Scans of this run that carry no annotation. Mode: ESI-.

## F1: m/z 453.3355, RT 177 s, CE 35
112.9849 (87), 115.0522 (6), 180.9118 (22), 180.9719 (7), 248.8988 (27), 248.9592 (20), 253.1588 (6), 316.8857 (14), 391.3923 (29), 407.3519 (13), 429.9412 (6), 435.3828 (10), 453.3356 (100)

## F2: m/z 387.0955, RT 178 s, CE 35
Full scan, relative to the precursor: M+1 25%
64.9582 (60), 101.0492 (48), 106.9834 (48), 149.0087 (85), 159.9907 (44), 165.0399 (100), 254.8142 (53), 269.0215 (46), 341.1939 (74)

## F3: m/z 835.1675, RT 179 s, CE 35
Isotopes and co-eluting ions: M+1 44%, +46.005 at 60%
94.8684 (49), 98.0020 (46), 99.0347 (47), 103.0703 (47), 127.9473 (58), 128.9957 (60), 133.8320 (63), 163.1933 (77), 386.9583 (89), 398.7787 (99), 408.3995 (100), 560.6617 (88)

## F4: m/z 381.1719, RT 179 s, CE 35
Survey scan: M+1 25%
78.8761 (5), 79.0749 (6), 80.0023 (5), 84.9382 (7), 99.9253 (9), 100.9330 (8), 116.9278 (38), 120.8603 (5), 140.9600 (5), 176.8996 (12), 244.7971 (5), 244.8866 (13), 334.7328 (5), 374.7994 (6), 381.1722 (100)

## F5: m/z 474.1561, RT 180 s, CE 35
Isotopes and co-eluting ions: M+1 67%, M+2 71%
115.0582 (31), 116.9425 (31), 127.9070 (33), 474.1572 (100)

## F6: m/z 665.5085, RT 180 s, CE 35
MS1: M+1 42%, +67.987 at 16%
86.0376 (6), 91.0440 (5), 100.9331 (5), 104.0879 (5), 106.0809 (5), 132.0813 (5), 181.0528 (6), 190.8478 (6), 273.1576 (5), 384.9880 (5), 409.3405 (10), 449.3361 (12), 451.7914 (6), 467.3459 (9), 533.4698 (9), 537.3854 (6), 619.0381 (5), 644.2531 (6), 665.5092 (100)

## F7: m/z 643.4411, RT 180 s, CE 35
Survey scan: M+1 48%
121.0552 (29), 237.1193 (39), 267.2143 (51), 311.2038 (64), 313.2188 (90), 329.2129 (34), 331.2289 (37), 465.2715 (37), 643.4429 (100)

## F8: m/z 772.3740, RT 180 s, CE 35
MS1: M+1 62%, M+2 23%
96.9728 (18), 100.9329 (91), 102.9909 (14), 115.9199 (68), 135.1730 (22), 158.9744 (100), 281.0595 (26), 462.2827 (40), 567.9605 (32), 589.3433 (31), 594.3802 (83), 691.5410 (34), 726.4761 (33)

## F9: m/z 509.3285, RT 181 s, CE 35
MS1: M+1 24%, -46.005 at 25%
79.9567 (13), 163.0750 (4), 174.9552 (8), 243.0320 (7), 304.9117 (5), 311.9442 (4), 348.9661 (4), 509.3286 (100)

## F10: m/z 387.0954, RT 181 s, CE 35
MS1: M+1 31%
149.0089 (86), 151.1524 (51), 152.9084 (56), 165.0401 (100), 230.8248 (54), 253.7399 (50)

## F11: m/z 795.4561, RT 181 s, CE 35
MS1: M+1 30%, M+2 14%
89.9394 (9), 94.9238 (10), 99.8802 (10), 100.9328 (79), 112.8689 (14), 115.9199 (31), 125.0333 (15), 135.8333 (18), 158.9744 (100), 181.9451 (17), 186.7889 (17), 264.2453 (20), 423.1886 (19), 425.8290 (21), 454.5209 (19), 488.6558 (23), 572.9402 (21)

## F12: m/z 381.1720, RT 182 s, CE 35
116.9076 (31), 116.9277 (63), 176.8996 (47), 244.8868 (76), 260.8719 (42), 276.7336 (33), 381.1721 (100)

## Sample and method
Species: Homo sapiens
Acquired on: Obitrap ID-X Tribrid
Study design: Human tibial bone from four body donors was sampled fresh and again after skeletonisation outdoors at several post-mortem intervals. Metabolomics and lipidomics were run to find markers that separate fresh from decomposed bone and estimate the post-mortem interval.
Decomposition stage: Skeletonised
Clinical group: deceased body donor
Method: HILIC, negative ESI, metabolomics
Time: 219 days post-mortem
Material: tibial bone
Title: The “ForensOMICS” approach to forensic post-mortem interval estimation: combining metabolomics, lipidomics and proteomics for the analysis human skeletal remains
